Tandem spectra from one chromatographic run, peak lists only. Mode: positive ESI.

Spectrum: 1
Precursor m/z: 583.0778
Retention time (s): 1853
mz, abundance
89.0547, 109
97.0960, 97
111.1167, 92
113.0610, 68
117.0882, 256
131.0703, 69
133.0846, 1000
134.0884, 94
265.1681, 226
283.1706, 84
287.1633, 82
309.1891, 240
311.2277, 101
313.3085, 332
314.3094, 120
327.1978, 86
335.1178, 74
347.2080, 73
353.2151, 206
357.3316, 335
358.3372, 91
371.2278, 154
377.1959, 81
393.1977, 85
397.2399, 140
441.2704, 91
503.3015, 79
547.3349, 84

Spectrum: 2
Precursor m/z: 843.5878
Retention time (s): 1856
mz, abundance
89.0556, 93
117.0876, 195
131.0669, 120
133.0851, 725
265.1645, 162
283.2647, 197
295.6827, 219
313.3065, 367
314.3132, 114
333.1940, 99
353.2052, 163
357.3327, 297
358.3269, 87
361.7411, 87
363.7821, 178
364.7873, 102
421.2343, 113
439.1328, 171
551.4395, 142
723.9384, 93
745.4578, 88
835.0842, 96
835.5741, 578
836.0671, 848
836.5896, 300
837.5555, 120
838.0476, 144
843.5872, 1000

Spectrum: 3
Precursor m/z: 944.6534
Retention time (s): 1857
mz, abundance
97.0960, 565
109.0923, 359
115.0748, 1000
117.0902, 788
133.0850, 899
282.0657, 344
309.1938, 293
327.2055, 414
331.2464, 808
339.3416, 515
371.2392, 389
383.3319, 348
393.2123, 500
481.2710, 293
536.3664, 293
581.4435, 424
697.4816, 293
751.4084, 293
817.5734, 344
833.4680, 308
865.5806, 803
866.0772, 768
866.6010, 788
867.1070, 354
929.6738, 768
937.1259, 561
937.6155, 313
942.4290, 293

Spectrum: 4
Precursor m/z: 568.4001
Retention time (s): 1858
mz, abundance
117.0906, 217
118.0637, 83
131.0728, 89
132.0799, 79
133.0852, 1000
174.1284, 166
177.1152, 110
265.1656, 198
283.1756, 112
309.1870, 238
313.3063, 355
327.2021, 94
331.2163, 517
332.2194, 149
353.2189, 171
357.3321, 296
358.3322, 76
371.2268, 98
377.2018, 279
378.2084, 101
393.2015, 110
397.2440, 154
415.2527, 88
441.2743, 66
459.2800, 70
503.3154, 91
547.3293, 103
566.6144, 224

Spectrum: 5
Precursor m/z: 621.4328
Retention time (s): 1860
mz, abundance
95.0833, 250
97.0960, 161
109.1025, 161
111.1192, 196
117.0883, 387
133.0845, 1000
265.1646, 511
283.1779, 234
295.6870, 226
309.1869, 332
310.2982, 165
327.1969, 233
339.3236, 769
340.3243, 133
351.1894, 125
353.2169, 498
371.2238, 298
383.3522, 375
384.3479, 154
387.2474, 132
397.2384, 468
415.2461, 268
441.2626, 226
503.2979, 161
529.3243, 182
547.3196, 149
591.3566, 182
608.3759, 130

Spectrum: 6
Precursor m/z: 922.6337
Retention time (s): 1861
mz, abundance
80.0467, 425
109.0894, 390
111.1106, 815
137.1185, 397
173.1546, 356
259.1176, 425
331.1619, 651
339.3412, 445
374.2220, 329
375.2018, 390
387.3047, 445
393.0725, 370
393.2158, 1000
437.2349, 377
442.2565, 363
451.2845, 390
457.3419, 356
466.3510, 329
476.3026, 431
477.2745, 411
515.3306, 397
545.5892, 322
569.3326, 370
595.2839, 329
702.3780, 500
844.1036, 692
844.5706, 582
893.5533, 329

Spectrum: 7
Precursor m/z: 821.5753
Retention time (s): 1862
mz, abundance
117.0899, 121
133.0832, 317
265.1691, 53
274.1788, 61
276.1551, 46
295.6878, 92
313.3094, 210
314.3090, 65
317.7065, 44
327.2031, 56
341.7762, 47
342.2720, 90
353.2165, 47
357.3340, 164
358.3423, 50
363.7884, 90
364.2874, 51
386.3048, 63
408.3104, 52
701.4183, 62
813.0541, 138
813.5558, 554
814.0565, 282
814.5561, 204
815.0497, 52
815.5396, 57
816.0304, 51
821.5688, 1000

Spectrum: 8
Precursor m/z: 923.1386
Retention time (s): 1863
mz, abundance
133.0846, 584
134.0859, 342
270.0126, 349
276.1447, 369
304.1147, 356
329.2535, 456
334.1894, 450
370.4095, 396
381.2334, 376
383.3409, 557
393.2067, 765
401.2136, 342
419.2097, 342
424.3743, 530
437.2306, 1000
438.2860, 383
452.2311, 389
488.3239, 369
503.3592, 389
507.2782, 530
517.3402, 423
562.3222, 376
577.5060, 470
615.4950, 436
673.4734, 389
843.5658, 470
844.0838, 530
921.4707, 470

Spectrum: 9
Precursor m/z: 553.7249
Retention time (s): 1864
mz, abundance
89.0546, 209
111.1129, 204
113.0562, 177
117.0876, 406
133.0844, 796
265.1618, 215
283.2493, 155
309.1863, 663
313.3076, 1000
314.3230, 206
327.2001, 178
353.2141, 565
355.2244, 212
357.3374, 777
358.3425, 198
371.2288, 389
377.2102, 219
397.2453, 313
415.2503, 185
441.2573, 178
459.2755, 220
500.1539, 261
503.3076, 237
534.3596, 143
547.3314, 332
550.6117, 457
551.3493, 179
551.6111, 777

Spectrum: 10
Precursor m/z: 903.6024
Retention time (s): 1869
mz, abundance
96.0855, 536
97.0967, 536
111.1167, 631
117.0895, 512
127.0601, 476
260.0507, 595
287.1454, 488
359.0737, 524
362.2249, 571
410.3206, 607
446.3152, 548
465.2877, 607
479.3536, 548
483.4174, 476
531.2794, 643
532.3135, 560
570.1891, 500
579.2147, 524
579.3069, 571
603.0587, 690
606.8744, 679
727.8004, 476
832.4723, 500
849.4567, 583
851.5320, 548
887.4368, 476
888.9661, 476
889.6249, 1000

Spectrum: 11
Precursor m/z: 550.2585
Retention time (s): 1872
mz, abundance
112.0744, 66
156.1378, 38
303.0978, 1000
304.1001, 188
305.0956, 69
325.2280, 71
326.2355, 21
343.1274, 149
344.1329, 32
365.2589, 57
383.2679, 32
492.2165, 283
493.2170, 97
494.2160, 60
532.2432, 71
533.2463, 27
548.5284, 26

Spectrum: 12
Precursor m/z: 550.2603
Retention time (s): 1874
mz, abundance
112.0741, 47
156.1385, 51
303.0978, 1000
304.0996, 153
305.0961, 87
325.2320, 57
326.2367, 23
343.1289, 166
344.1342, 34
345.1261, 21
365.2594, 47
383.2671, 34
492.2165, 300
493.2188, 97
494.2155, 61
532.2437, 77
533.2546, 20
548.5198, 37

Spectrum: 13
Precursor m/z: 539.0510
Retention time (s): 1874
mz, abundance
89.0527, 86
133.0830, 373
174.1227, 69
265.1676, 72
283.2506, 129
289.1430, 95
309.1900, 188
311.2023, 86
313.1338, 190
313.3060, 199
317.1542, 109
327.2158, 147
353.2118, 141
357.3328, 161
371.2197, 67
397.2362, 125
416.2552, 80
419.2283, 84
441.2873, 90
481.2130, 190
482.2290, 92
485.2229, 78
486.1786, 1000
487.1834, 84
503.3173, 90
507.2792, 78
536.5438, 375
537.3362, 72

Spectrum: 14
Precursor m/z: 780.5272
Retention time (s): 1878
mz, abundance
117.0851, 23
133.0842, 70
254.1373, 59
276.1524, 55
300.2249, 21
309.2790, 201
322.2335, 47
331.1733, 33
333.1909, 45
344.2571, 37
344.7508, 35
357.3345, 28
366.7604, 36
377.2126, 55
378.2166, 22
421.2442, 36
427.2987, 24
463.2568, 23
486.3732, 27
640.3541, 21
659.3790, 24
659.8841, 26
767.5508, 76
771.5119, 48
772.0093, 77
772.5120, 68
773.0012, 38
780.5217, 1000

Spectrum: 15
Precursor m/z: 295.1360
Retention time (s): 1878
mz, abundance
96.0005, 117
105.0490, 309
108.0021, 363
109.0080, 411
119.0540, 140
122.0035, 114
123.0131, 289
124.0189, 970
135.0115, 155
136.0221, 1000
149.0190, 414
150.0246, 663
151.0324, 310
163.0341, 468
263.1566, 466

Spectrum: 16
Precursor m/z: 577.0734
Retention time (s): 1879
mz, abundance
95.0805, 532
97.0977, 481
109.0988, 267
111.1195, 366
117.0924, 358
133.0876, 1000
265.1665, 718
277.2844, 226
283.1771, 355
287.1702, 253
295.2985, 347
309.1880, 642
327.1956, 501
339.3250, 819
353.2180, 586
371.2274, 423
383.3553, 406
384.3707, 183
397.2365, 429
415.2526, 480
441.2668, 336
459.2691, 387
460.2831, 265
503.2939, 310
522.2452, 210
547.3314, 519
574.5191, 192
575.5370, 423

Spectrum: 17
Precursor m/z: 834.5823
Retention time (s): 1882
mz, abundance
95.0822, 60
97.0972, 75
109.0988, 78
111.1184, 79
113.0567, 44
117.0894, 74
133.0854, 251
295.2985, 41
295.6934, 69
309.1954, 40
317.7045, 38
318.2044, 40
339.3230, 78
354.7786, 54
376.7967, 60
383.3502, 79
384.3511, 45
398.8100, 37
399.3110, 39
755.5261, 88
756.0325, 38
826.0649, 163
826.5579, 332
827.0679, 311
827.5704, 92
828.0891, 59
828.5705, 45
834.5731, 1000

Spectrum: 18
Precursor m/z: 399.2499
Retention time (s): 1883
mz, abundance
96.0813, 314
97.0955, 321
107.0909, 438
118.0654, 576
121.0958, 620
124.0261, 365
128.1014, 372
148.1300, 321
272.1304, 321
275.2222, 328
277.2370, 460
295.2100, 890
322.1724, 394
323.1817, 336
328.2202, 387
337.1325, 358
341.1964, 533
342.2090, 716
345.1748, 336
365.3075, 416
366.3177, 496
369.1903, 453
371.3003, 380
380.2263, 350
380.3736, 350
384.2581, 358
397.3327, 1000
397.4733, 358

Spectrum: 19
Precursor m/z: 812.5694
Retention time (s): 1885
mz, abundance
111.1115, 115
117.0882, 175
133.0843, 224
265.1680, 59
295.6870, 160
309.1952, 114
326.2181, 74
339.3204, 138
340.3286, 90
353.2296, 96
354.7813, 59
376.7967, 99
377.3021, 98
383.3420, 106
384.3540, 81
397.2382, 61
399.3126, 70
421.3197, 62
678.9091, 59
679.4173, 101
804.0463, 203
804.5532, 617
805.0503, 322
805.5491, 185
806.0416, 84
806.5178, 85
807.0211, 68
812.5670, 1000

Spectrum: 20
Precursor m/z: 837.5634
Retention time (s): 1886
mz, abundance
121.1002, 625
133.0789, 975
134.0924, 600
251.1632, 625
331.1965, 725
339.3282, 1000
342.3407, 712
342.6893, 663
345.2134, 650
347.9100, 737
357.7787, 712
371.2277, 688
373.1979, 812
387.3002, 688
389.4154, 638
394.8153, 737
438.2519, 675
440.2885, 638
457.8181, 625
466.7510, 688
555.4047, 888
556.3804, 700
651.8472, 913
665.8494, 638
704.9599, 612
801.5560, 938
820.5569, 862
831.1113, 688

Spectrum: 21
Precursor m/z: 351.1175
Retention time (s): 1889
mz, abundance
95.0825, 39
104.0476, 22
105.0562, 21
107.0941, 31
109.0959, 29
258.1103, 32
259.1241, 53
260.1228, 117
261.1183, 46
271.1190, 34
273.1167, 43
275.1553, 51
276.1163, 22
287.1241, 105
288.1235, 111
290.1682, 23
299.2848, 31
301.1229, 39
303.1506, 248
304.1505, 127
305.1488, 24
308.6678, 22
317.1038, 22
333.2888, 28
345.7029, 21
348.2657, 31
349.2538, 171
351.1133, 1000

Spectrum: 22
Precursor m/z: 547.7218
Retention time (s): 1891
mz, abundance
117.0883, 80
130.1554, 82
133.0862, 297
134.0883, 93
265.1689, 123
275.0353, 204
277.0176, 80
283.1873, 107
298.3453, 152
303.1209, 82
307.1902, 116
309.1922, 100
353.2198, 84
357.1074, 1000
358.1093, 143
359.1036, 126
371.2215, 112
375.2489, 122
383.3482, 109
421.1852, 411
422.1948, 90
492.2146, 189
493.2246, 123
503.3115, 102
504.3267, 120
529.3602, 100
531.4266, 108
545.4661, 164

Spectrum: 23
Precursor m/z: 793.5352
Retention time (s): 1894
mz, abundance
109.0979, 41
133.0905, 60
134.0877, 45
254.1367, 39
276.1599, 87
295.2975, 40
306.1569, 48
349.1812, 79
357.2842, 45
369.3695, 78
379.7686, 85
383.3451, 50
393.1966, 48
394.2068, 64
399.8264, 45
426.3412, 40
437.2260, 72
445.2798, 72
481.2740, 50
559.3596, 54
605.5526, 49
705.4734, 45
727.4005, 49
779.5186, 39
784.5219, 40
785.0176, 147
785.5041, 82
793.5313, 1000

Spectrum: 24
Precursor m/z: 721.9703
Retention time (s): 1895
mz, abundance
115.0774, 95
117.0893, 132
262.1307, 245
284.1397, 197
297.2366, 347
298.2457, 157
313.3079, 318
314.3097, 93
341.3485, 113
342.3499, 100
352.2410, 110
353.2088, 255
357.3354, 315
377.1977, 517
378.2138, 108
399.1770, 299
409.1839, 128
441.2681, 108
577.5154, 175
578.5152, 364
601.3137, 127
707.5212, 194
713.4547, 222
713.9578, 209
714.4599, 103
719.5101, 217
720.4396, 138
721.9684, 1000

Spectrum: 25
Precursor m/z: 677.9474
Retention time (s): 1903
mz, abundance
117.0884, 389
133.0851, 348
262.1230, 616
284.1444, 485
306.1607, 336
309.1962, 283
311.1890, 202
313.3057, 1000
328.1607, 290
330.2261, 243
339.0857, 233
349.1782, 610
350.1843, 266
352.2458, 546
353.2250, 327
357.3334, 741
369.3724, 276
390.2003, 230
397.2546, 402
415.2493, 257
558.3100, 235
661.4831, 198
663.4873, 781
669.4363, 200
673.3458, 247
675.4424, 243
676.4131, 280
677.9456, 913

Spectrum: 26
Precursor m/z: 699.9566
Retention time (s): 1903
mz, abundance
117.0822, 130
133.0954, 77
284.7156, 89
288.1245, 85
289.1375, 77
297.2337, 92
309.2743, 403
310.2790, 323
313.3112, 86
353.2209, 137
357.3197, 135
371.1257, 97
372.1619, 129
396.2817, 83
412.1893, 75
482.3465, 79
503.2876, 147
509.4521, 1000
510.4532, 593
547.3915, 87
643.3597, 113
651.3667, 94
680.4917, 178
683.5237, 234
696.4224, 75
697.5114, 186
698.4022, 120
699.9537, 244

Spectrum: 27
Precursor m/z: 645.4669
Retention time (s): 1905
mz, abundance
89.0548, 89
117.0891, 261
133.0856, 1000
134.0882, 92
265.1650, 226
274.1775, 88
295.6919, 108
309.1883, 255
313.3091, 622
314.3109, 149
319.7605, 120
341.7743, 287
342.2771, 91
353.2172, 250
357.3349, 474
358.3368, 106
363.7857, 203
397.2428, 167
441.2666, 119
463.3948, 96
516.3069, 146
516.8105, 85
524.8254, 191
525.3318, 143
636.9509, 408
637.4444, 301
637.9548, 180
645.4634, 516

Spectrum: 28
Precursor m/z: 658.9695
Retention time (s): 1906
mz, abundance
95.0845, 269
111.1249, 237
117.0891, 221
133.0885, 282
262.1229, 394
283.2931, 221
313.3033, 532
327.2002, 229
336.2657, 362
341.3381, 417
345.2045, 231
353.2189, 223
354.2697, 333
357.3339, 580
393.1985, 261
397.2360, 226
443.2866, 436
459.2852, 577
601.2840, 237
602.2274, 247
604.2651, 279
639.4933, 282
640.5084, 303
641.4510, 311
642.4775, 266
643.4758, 513
656.5210, 748
657.4498, 1000

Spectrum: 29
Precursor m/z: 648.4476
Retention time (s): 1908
mz, abundance
89.0557, 59
102.0641, 54
117.0893, 228
131.0682, 60
133.0849, 1000
134.0871, 88
177.1138, 158
265.1655, 66
309.1898, 83
313.3094, 193
314.3133, 67
341.7749, 52
342.2747, 59
353.2171, 68
357.3369, 140
358.3365, 67
363.7893, 45
397.2437, 58
441.2724, 46
524.8228, 67
525.3253, 63
636.9473, 99
637.4497, 208
637.9531, 68
645.4645, 97
645.9650, 195
646.4656, 77
648.4435, 85

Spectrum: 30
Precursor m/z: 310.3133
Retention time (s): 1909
mz, abundance
95.0769, 284
97.0706, 241
98.1015, 191
100.0750, 288
105.0704, 194
107.0752, 121
109.1099, 246
111.1123, 156
112.0813, 104
125.1322, 177
128.1104, 123
135.1339, 125
136.1109, 118
145.0424, 109
156.1402, 121
275.2691, 787
276.2647, 194
279.1072, 177
286.6902, 109
292.2940, 163
293.2749, 1000
294.1257, 430
294.2797, 490
295.1387, 239
296.1460, 315
297.1474, 158
303.8503, 114
308.2373, 385

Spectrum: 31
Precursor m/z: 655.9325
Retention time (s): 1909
mz, abundance
133.0853, 545
262.1253, 660
284.1469, 527
306.1870, 279
309.1887, 428
309.2669, 529
310.2865, 728
311.2963, 299
313.3096, 443
314.3154, 359
327.1994, 492
328.1659, 211
330.2256, 463
352.2404, 373
353.2196, 1000
357.3386, 578
374.7469, 361
397.2473, 416
443.2819, 307
459.2731, 256
513.2769, 248
577.4639, 291
640.5114, 285
641.4626, 221
647.4084, 416
647.9179, 531
653.4523, 269
655.9285, 842

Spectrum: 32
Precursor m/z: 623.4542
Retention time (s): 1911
mz, abundance
111.1149, 87
117.0904, 316
133.0849, 1000
177.1114, 100
265.1624, 242
283.1771, 84
309.1902, 265
313.3074, 436
314.3126, 117
319.7588, 89
341.7779, 131
353.2163, 208
357.3322, 427
358.3391, 98
363.7899, 93
397.2449, 164
419.3672, 83
441.2749, 101
494.2974, 216
502.8118, 194
503.3057, 130
547.3263, 83
591.3558, 92
608.3831, 91
614.9359, 214
615.4446, 134
615.9373, 85
623.4520, 173

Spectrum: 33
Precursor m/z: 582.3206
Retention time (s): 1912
mz, abundance
106.0640, 30
116.0508, 174
117.0549, 33
118.0636, 131
131.0717, 22
132.0798, 212
133.0836, 32
145.0881, 39
159.1026, 27
172.1175, 54
174.1306, 385
175.1284, 58
330.1147, 24
331.2149, 68
332.2183, 20
345.1430, 152
346.1472, 44
363.1484, 104
364.1533, 37
378.1735, 1000
379.1783, 248
380.1713, 55
393.1985, 563
394.2015, 127
395.1992, 39
528.2672, 25

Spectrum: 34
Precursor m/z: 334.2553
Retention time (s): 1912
mz, abundance
94.0603, 276
95.0865, 34
96.0410, 517
97.0467, 29
105.0706, 73
106.0583, 64
107.0876, 34
119.0837, 52
134.0955, 1000
135.1023, 114
136.0994, 46
142.0756, 104
143.0821, 265
145.0962, 32
155.0840, 78
156.0952, 70
157.1067, 130
158.1061, 44
171.1147, 64
241.1928, 188
262.1666, 29
264.1705, 38
287.2685, 30
288.1620, 30
301.2990, 49
319.2984, 48
332.2461, 102
334.2540, 616

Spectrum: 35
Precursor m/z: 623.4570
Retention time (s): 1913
mz, abundance
89.0552, 63
102.0644, 62
111.1125, 56
117.0896, 250
131.0677, 65
133.0849, 1000
134.0879, 70
177.1141, 115
265.1636, 140
295.6885, 59
309.1889, 146
311.2394, 66
313.3086, 304
314.3124, 76
341.7731, 84
353.2138, 113
357.3363, 266
358.3387, 58
363.7895, 58
397.2404, 99
441.2703, 59
494.2977, 96
502.8086, 122
503.3070, 85
614.9366, 203
615.4365, 161
615.9378, 77
623.4504, 161

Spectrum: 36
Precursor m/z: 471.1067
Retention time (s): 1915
mz, abundance
116.0484, 34
132.0783, 20
260.1280, 18
268.0270, 34
269.0299, 14
270.0263, 16
286.0279, 88
286.2375, 14
287.0313, 35
288.0334, 38
309.0448, 30
312.2599, 19
315.1694, 19
315.2911, 17
356.3127, 22
370.3585, 14
395.1761, 18
411.2328, 32
415.1987, 29
417.2378, 15
439.2797, 23
443.2751, 28
452.3390, 16
453.3570, 18
468.4513, 213
469.3260, 30
469.4517, 104
471.1022, 1000

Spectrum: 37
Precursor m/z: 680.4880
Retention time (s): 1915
mz, abundance
95.0805, 133
97.0985, 148
109.1005, 168
111.1169, 236
117.0905, 234
133.0848, 982
177.1100, 99
265.1638, 309
274.1776, 93
295.3005, 120
295.6894, 181
309.1892, 219
327.2032, 135
339.3246, 383
340.3245, 124
353.2159, 192
354.7822, 151
371.2258, 102
376.7974, 169
383.3495, 368
397.2424, 196
485.2946, 98
546.8375, 245
547.3411, 183
671.9695, 665
672.4742, 559
672.9719, 274
680.4838, 1000

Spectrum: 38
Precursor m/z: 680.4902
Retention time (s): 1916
mz, abundance
95.0807, 145
97.0986, 208
109.0992, 250
111.1167, 223
117.0897, 331
133.0855, 767
265.1616, 213
274.1752, 116
295.6881, 182
309.1895, 288
317.7006, 195
339.3203, 559
340.3239, 154
353.2177, 250
354.7813, 266
376.7992, 146
383.3507, 486
384.3533, 145
397.2430, 215
441.2745, 115
538.3298, 145
546.8424, 254
547.3419, 209
635.3871, 105
671.9713, 860
672.4719, 581
672.9677, 345
680.4866, 1000

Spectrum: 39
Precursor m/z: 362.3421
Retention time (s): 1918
mz, abundance
92.0484, 167
95.0825, 629
100.1082, 646
105.0705, 690
107.0786, 187
109.1028, 279
128.1051, 180
133.1089, 163
163.1441, 180
258.1356, 184
260.1166, 170
263.2447, 344
277.1703, 177
280.2608, 541
287.1545, 180
289.1350, 296
290.1505, 282
304.1519, 656
305.1701, 1000
306.2784, 187
307.2245, 177
316.1757, 187
331.1678, 207
332.2431, 231
334.2353, 357
340.2540, 207
351.8972, 194
360.2572, 990

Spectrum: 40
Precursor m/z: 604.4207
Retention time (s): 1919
mz, abundance
89.0553, 64
97.0968, 42
102.0642, 66
111.1139, 73
117.0898, 213
131.0677, 74
133.0846, 1000
134.0878, 111
177.1132, 131
265.1636, 82
309.1907, 81
313.3090, 194
314.3116, 71
327.2017, 42
353.2165, 95
357.3347, 165
358.3363, 54
377.2153, 51
397.2431, 64
472.7845, 48
480.8006, 43
481.2958, 40
591.3579, 47
593.4240, 83

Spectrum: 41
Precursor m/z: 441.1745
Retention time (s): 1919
mz, abundance
100.0727, 207
140.1059, 44
156.1381, 1000
157.1460, 65
257.2165, 57
258.2351, 66
270.2072, 70
274.1309, 64
284.2411, 86
300.2572, 42
301.2639, 48
313.2773, 51
326.3006, 48
328.2980, 59
329.1642, 48
358.0207, 48
358.2570, 59
368.3427, 68
370.3869, 50
382.3501, 47
384.3656, 47
389.2158, 80
394.2259, 75
424.3874, 92
438.4007, 101
439.3088, 128
439.3986, 183
441.1694, 85

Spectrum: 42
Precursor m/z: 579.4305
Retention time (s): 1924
mz, abundance
89.0556, 86
97.0969, 40
102.0651, 48
111.1143, 51
117.0895, 215
131.0710, 56
133.0851, 1000
134.0869, 54
177.1143, 107
265.1638, 117
283.1699, 41
309.1880, 126
313.3084, 277
314.3158, 58
327.2000, 49
353.2169, 128
357.3350, 193
358.3372, 45
397.2433, 83
441.2704, 53
450.2723, 112
458.7865, 39
459.2851, 62
503.3085, 53
547.3302, 77
564.3477, 38
570.9097, 43

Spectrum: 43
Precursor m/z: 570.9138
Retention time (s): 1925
mz, abundance
130.1535, 196
133.0861, 461
281.2538, 297
301.2691, 662
309.1831, 292
313.3126, 179
327.2009, 280
328.1511, 239
355.2195, 210
371.2218, 1000
372.2132, 150
382.2220, 292
407.1215, 164
441.2857, 172
443.2766, 268
457.2495, 167
513.2798, 234
515.2686, 205
516.3248, 188
517.2105, 242
523.2393, 188
551.4596, 222
553.4598, 261
554.4385, 217
564.3539, 172
568.4589, 406
568.6252, 188
568.9056, 133

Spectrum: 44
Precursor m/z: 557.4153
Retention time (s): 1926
mz, abundance
89.0539, 88
97.0965, 56
111.1152, 69
113.0562, 58
117.0879, 181
133.0844, 1000
134.0898, 98
177.1130, 93
265.1644, 223
269.2823, 73
283.1743, 83
309.1901, 226
313.3088, 389
327.1972, 129
353.2190, 236
357.3325, 336
371.2273, 70
397.2408, 159
398.2527, 56
415.2516, 56
419.3703, 65
428.2609, 167
428.7597, 66
441.2784, 83
459.2784, 109
485.2948, 74
503.3017, 98
547.3276, 189

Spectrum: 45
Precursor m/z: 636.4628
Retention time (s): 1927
mz, abundance
95.0811, 177
97.0976, 257
109.0995, 262
111.1149, 291
117.0888, 284
125.1292, 100
133.0846, 1000
265.1623, 252
295.2951, 116
295.6877, 113
309.1906, 235
327.1997, 108
339.3235, 507
340.3290, 99
353.2134, 224
354.7827, 124
371.2285, 110
376.7976, 108
383.3497, 309
397.2406, 199
494.2972, 219
502.8121, 237
503.3150, 203
591.3641, 107
608.3829, 104
627.9437, 420
628.4451, 297
628.9450, 100

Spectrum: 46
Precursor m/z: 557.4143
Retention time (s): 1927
mz, abundance
97.0982, 92
111.1171, 119
117.0913, 231
131.0706, 105
133.0850, 1000
177.1091, 113
265.1657, 240
269.2845, 95
283.1731, 108
309.1895, 301
311.2076, 81
313.3091, 538
314.3088, 126
327.1969, 88
333.1851, 81
353.2166, 301
357.3315, 360
358.3430, 117
371.2259, 136
377.2126, 79
397.2395, 251
415.2560, 83
419.3686, 80
428.2584, 223
441.2655, 179
485.2925, 93
503.3043, 185
547.3262, 277

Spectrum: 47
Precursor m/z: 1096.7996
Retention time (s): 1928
mz, abundance
111.1142, 12
113.0567, 11
115.0696, 6
117.0888, 28
131.0651, 12
133.0854, 102
313.3130, 7
357.3372, 6
579.4223, 10
579.9239, 7
581.8939, 10
1079.7618, 15
1080.7480, 6
1096.7902, 1000

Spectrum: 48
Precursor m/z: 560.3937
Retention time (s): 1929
mz, abundance
89.0543, 86
97.0981, 56
111.1147, 64
117.0891, 221
131.0678, 54
133.0845, 1000
134.0889, 119
177.1118, 107
265.1629, 88
283.1747, 63
309.1881, 117
313.3078, 196
314.3123, 67
327.1981, 53
333.1832, 47
353.2128, 119
357.3366, 134
371.2281, 63
377.2138, 57
397.2444, 78
421.2362, 45
428.2631, 56
428.7646, 46
503.3076, 57
547.3353, 78
548.3336, 48

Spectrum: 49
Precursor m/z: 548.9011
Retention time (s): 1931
mz, abundance
95.0831, 121
111.1207, 114
118.0615, 116
133.0810, 204
283.1633, 151
289.1425, 314
290.1235, 260
291.1310, 121
291.2281, 121
292.1927, 112
296.3285, 164
298.3506, 505
303.1502, 224
308.1981, 237
313.3006, 230
359.2061, 187
361.2177, 131
427.3061, 116
443.2225, 178
491.2264, 402
492.2495, 230
499.2881, 279
500.3029, 151
515.3235, 107
529.3652, 159
530.3795, 125
546.5081, 1000
547.3735, 217

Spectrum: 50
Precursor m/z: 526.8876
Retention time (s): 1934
mz, abundance
133.0812, 118
150.0554, 38
257.2550, 41
271.3035, 42
288.1170, 55
289.1324, 52
300.2688, 39
311.2046, 50
315.2874, 491
316.2877, 176
327.2072, 142
329.1648, 39
329.3033, 38
345.1883, 60
352.2716, 142
373.3376, 83
457.2056, 42
470.2343, 44
471.2625, 83
473.2373, 56
474.2267, 77
481.3838, 42
492.3245, 42
507.4396, 47
509.4250, 39
509.7628, 40
523.5939, 117
524.5220, 1000

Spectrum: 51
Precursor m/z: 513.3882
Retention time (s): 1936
mz, abundance
111.1190, 78
117.0911, 281
133.0850, 1000
134.0922, 93
177.1148, 80
265.1602, 116
269.2834, 78
283.1719, 123
309.1876, 286
313.3082, 326
314.3122, 99
327.1954, 208
353.2170, 210
357.3351, 228
358.3392, 75
371.2304, 114
377.2144, 138
384.2326, 175
397.2448, 147
415.2582, 130
441.2798, 94
457.2534, 86
459.2779, 284
485.3034, 91
503.3076, 315
504.3112, 105
510.4954, 103
511.5058, 190

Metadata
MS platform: micrOTOF-Q II
Study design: Marine bacteria isolated from Brazilian waters were grown in A1 liquid medium and extracted with ethyl acetate. The design compares different isolates against a medium-only control.
Preparation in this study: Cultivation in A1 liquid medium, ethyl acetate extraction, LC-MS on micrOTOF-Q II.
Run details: run type: medium control; extract: ethyl acetate; medium: A1 liquid medium; method: micrOTOF-Q II; material: bacterial culture extract
Dataset: Marine Bacteria from Sao / Brazil
